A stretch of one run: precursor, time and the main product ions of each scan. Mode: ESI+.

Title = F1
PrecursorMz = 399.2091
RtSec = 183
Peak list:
89.059, 0.043
133.089, 0.041
196.915, 0.032
266.869, 0.042
327.335, 0.033
365.375, 0.039
368.878, 0.059
396.707, 0.061
397.232, 0.034
399.211, 1.000

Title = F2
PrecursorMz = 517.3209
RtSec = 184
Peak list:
103.075, 1.000
133.085, 0.404
147.106, 0.599
221.134, 0.467
385.240, 0.370
395.487, 0.340
498.992, 0.472
507.524, 0.385
507.998, 0.376
517.316, 0.508

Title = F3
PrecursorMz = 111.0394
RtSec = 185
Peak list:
79.018, 1.000
83.048, 0.146
88.023, 0.533
89.024, 0.202
97.008, 0.102
97.030, 0.405
100.040, 0.030
109.038, 0.112

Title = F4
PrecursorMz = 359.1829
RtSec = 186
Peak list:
89.061, 0.078
133.085, 0.081
177.112, 0.054
233.070, 0.045
262.124, 0.034
277.095, 0.040
327.101, 0.052
337.169, 0.069
351.197, 0.057
359.183, 1.000

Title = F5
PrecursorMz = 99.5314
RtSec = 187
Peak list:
79.020, 0.293
80.994, 0.112
88.023, 1.000
97.030, 0.437

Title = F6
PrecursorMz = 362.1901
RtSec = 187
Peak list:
133.085, 1.000
177.111, 0.439
178.115, 0.280
239.150, 0.252
272.919, 0.208
312.080, 0.208
327.200, 0.182
332.214, 0.191
342.125, 0.195
362.194, 0.227

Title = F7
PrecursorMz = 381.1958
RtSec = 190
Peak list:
133.085, 0.067
177.110, 0.046
189.044, 0.042
233.073, 0.042
251.080, 0.068
277.097, 0.064
349.114, 0.218
359.184, 0.050
373.209, 0.062
381.196, 1.000

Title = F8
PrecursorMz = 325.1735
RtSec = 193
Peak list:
103.071, 0.101
159.121, 0.116
170.924, 0.117
228.068, 0.101
239.921, 0.115
254.876, 0.089
290.901, 0.109
308.906, 0.107
314.882, 0.102
325.174, 1.000

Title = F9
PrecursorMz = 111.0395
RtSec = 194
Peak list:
79.016, 0.278
87.007, 0.229
88.024, 1.000
91.026, 0.356
100.024, 0.291
102.034, 0.332

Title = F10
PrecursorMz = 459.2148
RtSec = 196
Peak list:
189.042, 0.087
207.056, 0.074
233.070, 0.133
251.080, 0.177
277.095, 0.112
425.226, 0.144
425.726, 0.060
436.213, 1.000
436.714, 0.309
437.219, 0.106

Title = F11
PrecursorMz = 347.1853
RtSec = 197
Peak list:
147.103, 0.113
197.082, 0.052
247.096, 0.061
267.139, 0.056
277.091, 0.056
330.165, 0.067
336.896, 0.062
338.888, 0.062
345.182, 0.137
347.184, 1.000

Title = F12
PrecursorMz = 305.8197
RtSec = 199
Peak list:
174.070, 0.090
189.046, 0.057
196.083, 0.082
207.055, 0.065
218.097, 0.073
233.069, 0.097
240.111, 0.119
251.082, 0.102
277.093, 0.119
305.820, 1.000

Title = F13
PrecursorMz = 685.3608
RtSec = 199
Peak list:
259.126, 0.010
425.742, 0.013
436.328, 0.013
479.802, 0.014
578.912, 0.011
584.774, 0.012
627.359, 0.142
628.354, 0.041
682.407, 0.014
685.362, 1.000

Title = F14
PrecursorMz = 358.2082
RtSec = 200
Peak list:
89.083, 0.520
91.092, 0.187
103.102, 0.882
133.122, 1.000
177.161, 0.637
210.172, 0.201
271.995, 0.413
284.255, 0.191
327.292, 0.235
329.286, 0.201

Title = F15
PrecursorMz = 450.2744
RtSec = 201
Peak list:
87.068, 0.082
89.084, 0.585
102.094, 0.067
133.121, 1.000
155.139, 0.134
177.159, 0.649
199.178, 0.185
221.197, 0.199
243.215, 0.137
283.249, 0.075

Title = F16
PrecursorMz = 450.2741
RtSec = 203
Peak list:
89.060, 0.437
133.085, 1.000
133.111, 0.117
177.116, 0.375
179.131, 0.121
199.130, 0.137
221.139, 0.171
327.193, 0.124
414.866, 0.145
448.232, 0.097

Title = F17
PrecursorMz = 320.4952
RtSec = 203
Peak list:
102.066, 0.767
151.040, 0.907
205.926, 1.000
219.914, 0.895
223.932, 0.748
251.082, 0.767
261.136, 0.699
262.121, 0.742
277.062, 0.994
277.086, 0.638

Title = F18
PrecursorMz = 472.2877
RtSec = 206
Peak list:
89.060, 1.000
117.093, 0.173
133.087, 0.838
155.099, 0.172
175.092, 0.245
177.112, 0.690
189.043, 0.228
251.075, 0.201
355.173, 0.325
403.203, 0.260

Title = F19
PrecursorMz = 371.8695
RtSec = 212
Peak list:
89.061, 1.000
133.086, 0.811
152.058, 0.519
174.075, 0.445
177.113, 0.662
207.052, 0.308
233.067, 0.268
251.081, 0.321
283.172, 0.354
284.139, 0.285

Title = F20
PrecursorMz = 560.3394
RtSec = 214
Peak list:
89.060, 0.558
133.086, 1.000
134.089, 0.119
177.114, 0.588
221.139, 0.189
265.164, 0.101
287.183, 0.084
309.184, 0.073
327.199, 0.113
371.228, 0.080

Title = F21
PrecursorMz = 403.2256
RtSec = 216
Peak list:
89.061, 0.824
102.069, 0.173
133.086, 1.000
166.096, 0.140
177.112, 0.724
178.117, 0.127
189.043, 0.143
221.139, 0.159
283.172, 0.301
327.196, 0.148

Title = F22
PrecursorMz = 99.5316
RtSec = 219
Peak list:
80.994, 0.496
95.945, 1.000

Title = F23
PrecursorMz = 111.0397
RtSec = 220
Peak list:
79.019, 0.312
82.024, 0.196
87.086, 0.046
88.022, 1.000
91.028, 0.216
97.028, 0.583
100.033, 0.251
100.092, 0.041
100.996, 0.027
102.125, 0.165

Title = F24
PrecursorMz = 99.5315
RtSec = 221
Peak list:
80.993, 0.138
88.023, 1.000
97.008, 0.323

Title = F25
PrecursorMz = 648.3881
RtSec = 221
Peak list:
89.059, 0.549
131.068, 0.125
133.087, 1.000
177.112, 0.651
221.136, 0.499
265.160, 0.217
267.179, 0.123
283.174, 0.195
327.200, 0.195
646.389, 0.109

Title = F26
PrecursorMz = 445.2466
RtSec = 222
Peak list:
89.060, 0.630
133.086, 1.000
146.095, 0.089
155.097, 0.076
166.090, 0.086
177.113, 0.501
188.102, 0.149
221.137, 0.099
283.175, 0.144
327.202, 0.110

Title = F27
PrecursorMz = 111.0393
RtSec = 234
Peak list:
79.020, 0.847
87.005, 0.599
92.986, 0.279
97.028, 1.000
99.012, 0.360
99.862, 0.068
99.988, 0.131
106.908, 0.081

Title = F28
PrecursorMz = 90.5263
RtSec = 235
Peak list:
79.018, 0.202
88.024, 1.000

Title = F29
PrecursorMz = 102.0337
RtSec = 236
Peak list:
79.022, 0.103
84.961, 0.447
88.024, 1.000
97.029, 0.388
99.917, 0.060

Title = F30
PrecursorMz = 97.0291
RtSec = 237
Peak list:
78.999, 1.000

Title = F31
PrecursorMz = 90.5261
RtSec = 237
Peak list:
79.021, 0.261
82.537, 1.000
84.216, 0.172
88.023, 0.414
88.525, 0.052

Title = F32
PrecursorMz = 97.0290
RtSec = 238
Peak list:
97.009, 1.000

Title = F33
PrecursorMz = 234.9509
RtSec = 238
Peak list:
173.932, 0.232
175.932, 0.338
179.054, 0.341
184.941, 0.310
193.948, 0.291
202.954, 0.215
203.202, 0.243
207.053, 0.427
216.938, 0.327
234.953, 1.000

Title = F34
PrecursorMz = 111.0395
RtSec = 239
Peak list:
78.999, 0.277
79.018, 0.455
82.021, 0.214
88.025, 1.000
90.009, 0.283
91.028, 0.285
96.006, 0.210
100.034, 0.913
102.038, 0.293
109.038, 0.428

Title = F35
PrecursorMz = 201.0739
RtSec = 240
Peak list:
109.101, 0.053
143.946, 0.035
164.975, 0.036
176.969, 0.049
177.980, 0.051
183.017, 0.034
184.972, 0.131
185.955, 0.017
194.976, 0.045
201.073, 1.000

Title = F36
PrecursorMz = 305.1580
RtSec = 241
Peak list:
172.072, 0.055
227.874, 0.073
232.963, 0.076
233.934, 0.059
243.900, 0.094
245.152, 0.089
269.926, 0.086
272.030, 0.080
287.132, 0.071
305.155, 1.000

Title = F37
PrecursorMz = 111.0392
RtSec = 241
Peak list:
79.016, 0.361
80.020, 0.284
83.104, 0.063
88.024, 0.919
91.024, 0.207
92.946, 0.116
93.933, 0.087
97.030, 1.000
98.034, 0.162
106.035, 0.227

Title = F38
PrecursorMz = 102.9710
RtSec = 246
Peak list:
84.961, 1.000
84.991, 0.137
88.024, 0.201
92.025, 0.062
94.991, 0.181
102.974, 0.103

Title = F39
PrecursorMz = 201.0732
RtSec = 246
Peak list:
154.074, 0.094
156.917, 0.115
164.027, 0.062
164.922, 0.102
174.977, 0.057
183.938, 0.087
184.970, 0.228
201.074, 1.000

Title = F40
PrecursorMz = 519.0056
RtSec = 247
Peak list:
133.090, 0.199
177.109, 0.360
221.137, 0.504
321.651, 0.251
372.847, 0.191
451.490, 0.178
478.781, 0.176
498.499, 0.246
498.990, 0.174
507.493, 1.000

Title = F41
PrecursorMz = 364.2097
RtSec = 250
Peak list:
95.086, 0.089
167.069, 0.116
189.039, 0.101
197.114, 0.072
212.917, 0.075
332.865, 0.091
344.878, 0.078
355.393, 0.073
362.261, 0.089
364.210, 1.000

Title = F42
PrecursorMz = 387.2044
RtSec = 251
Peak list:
203.093, 0.227
221.171, 0.230
247.868, 0.221
316.843, 0.240
319.868, 0.203
332.866, 0.216
368.877, 0.260
370.200, 0.212
385.214, 0.265
387.203, 1.000

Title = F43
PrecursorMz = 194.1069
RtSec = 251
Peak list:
131.975, 0.231
135.120, 0.274
143.948, 0.214
156.968, 0.226
158.971, 0.700
169.986, 0.231
174.982, 0.550
175.997, 0.248
176.020, 0.202
176.981, 1.000

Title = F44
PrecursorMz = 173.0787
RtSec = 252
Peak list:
115.969, 0.161
133.981, 0.351
134.076, 0.122
138.967, 0.273
142.985, 0.128
163.961, 0.172
164.965, 0.175
173.076, 1.000

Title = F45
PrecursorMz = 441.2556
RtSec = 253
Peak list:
90.061, 0.139
226.894, 0.132
244.913, 0.176
251.080, 0.173
271.929, 0.128
350.003, 0.147
372.195, 0.205
400.238, 0.186
439.260, 0.214
441.257, 1.000

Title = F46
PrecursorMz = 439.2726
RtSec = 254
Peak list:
103.078, 1.000
124.079, 0.495
196.086, 0.551
241.142, 0.526
331.881, 0.577
346.851, 0.500
387.200, 0.760
402.366, 0.541
412.836, 0.577
427.363, 0.719

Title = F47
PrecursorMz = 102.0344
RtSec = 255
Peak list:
84.961, 0.719
88.026, 0.521
97.029, 1.000
100.031, 0.139

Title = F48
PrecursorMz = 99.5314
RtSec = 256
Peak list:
79.021, 0.435
80.991, 0.105
88.022, 1.000
88.108, 0.156
91.977, 0.026
95.087, 0.206
97.028, 0.765
97.998, 0.140
98.031, 0.198

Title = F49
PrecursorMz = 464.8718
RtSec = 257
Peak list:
105.057, 0.250
368.882, 0.285
370.871, 0.340
380.447, 0.298
392.839, 0.457
432.826, 0.333
446.861, 1.000
448.850, 0.447
463.267, 0.616
464.878, 0.293

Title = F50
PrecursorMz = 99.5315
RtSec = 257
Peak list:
79.019, 0.301
82.016, 0.344
88.024, 1.000
97.030, 0.791

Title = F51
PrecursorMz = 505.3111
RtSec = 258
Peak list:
103.075, 1.000
133.085, 0.735
147.101, 0.485
177.104, 0.697
238.140, 0.323
277.097, 0.556
391.853, 0.317
392.861, 0.350
397.368, 0.336
449.226, 0.333

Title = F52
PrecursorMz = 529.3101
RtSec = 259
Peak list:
103.076, 0.071
117.092, 0.092
133.085, 0.108
147.103, 0.073
498.495, 0.079
507.507, 0.085
526.306, 0.087
526.797, 0.156
527.332, 0.080
529.305, 1.000

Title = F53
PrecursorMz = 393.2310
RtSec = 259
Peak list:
145.050, 0.136
214.924, 0.105
223.117, 0.130
315.910, 0.097
350.275, 0.124
355.870, 0.119
372.878, 0.117
378.372, 0.097
381.034, 0.114
393.235, 1.000

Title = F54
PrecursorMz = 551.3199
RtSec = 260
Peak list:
103.075, 0.048
117.093, 0.064
133.086, 0.109
223.154, 0.047
303.871, 0.049
548.311, 0.100
548.835, 0.045
549.311, 0.050
549.344, 0.084
551.321, 1.000

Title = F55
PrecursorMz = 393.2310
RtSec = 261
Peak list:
158.128, 0.072
195.094, 0.075
210.103, 0.098
300.858, 0.069
304.931, 0.098
311.203, 0.071
350.879, 0.087
364.218, 0.111
364.917, 0.076
393.234, 1.000

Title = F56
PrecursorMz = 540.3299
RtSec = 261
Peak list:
103.076, 1.000
147.103, 0.215
195.110, 0.225
217.126, 0.227
395.477, 0.323
432.516, 0.220
498.489, 0.232
507.298, 0.213
507.498, 0.551
510.026, 0.229

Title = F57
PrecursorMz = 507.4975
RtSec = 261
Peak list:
147.105, 0.469
257.123, 0.243
331.046, 0.258
427.834, 0.288
437.829, 0.274
466.146, 0.278
467.845, 0.343
498.484, 0.791
505.283, 0.398
507.496, 1.000

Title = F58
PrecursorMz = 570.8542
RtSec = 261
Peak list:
89.058, 0.407
103.075, 0.966
147.102, 1.000
189.045, 0.469
265.917, 0.362
311.908, 0.367
431.784, 0.376
467.825, 0.376
520.230, 0.362
534.306, 0.367

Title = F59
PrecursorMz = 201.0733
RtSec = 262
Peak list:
93.070, 0.794
159.967, 0.866
160.988, 0.357
163.963, 1.000
177.008, 0.580
184.967, 0.679
192.958, 0.625

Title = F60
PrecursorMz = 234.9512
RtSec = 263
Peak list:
181.900, 0.146
186.062, 0.207
198.952, 0.203
203.929, 0.203
207.052, 0.124
209.957, 0.258
211.010, 0.136
216.941, 0.276
219.045, 0.170
234.953, 1.000

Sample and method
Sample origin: Homo sapiens
Acquired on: maXis
Preparation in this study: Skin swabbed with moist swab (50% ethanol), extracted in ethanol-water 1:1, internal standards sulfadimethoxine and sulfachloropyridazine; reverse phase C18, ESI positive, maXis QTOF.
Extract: ethanol-water 1:1
Method: C18 reverse phase, ESI positive, maXis
Clinical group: healthy
Material: facial skin swab
Title: Shiseido skin samples
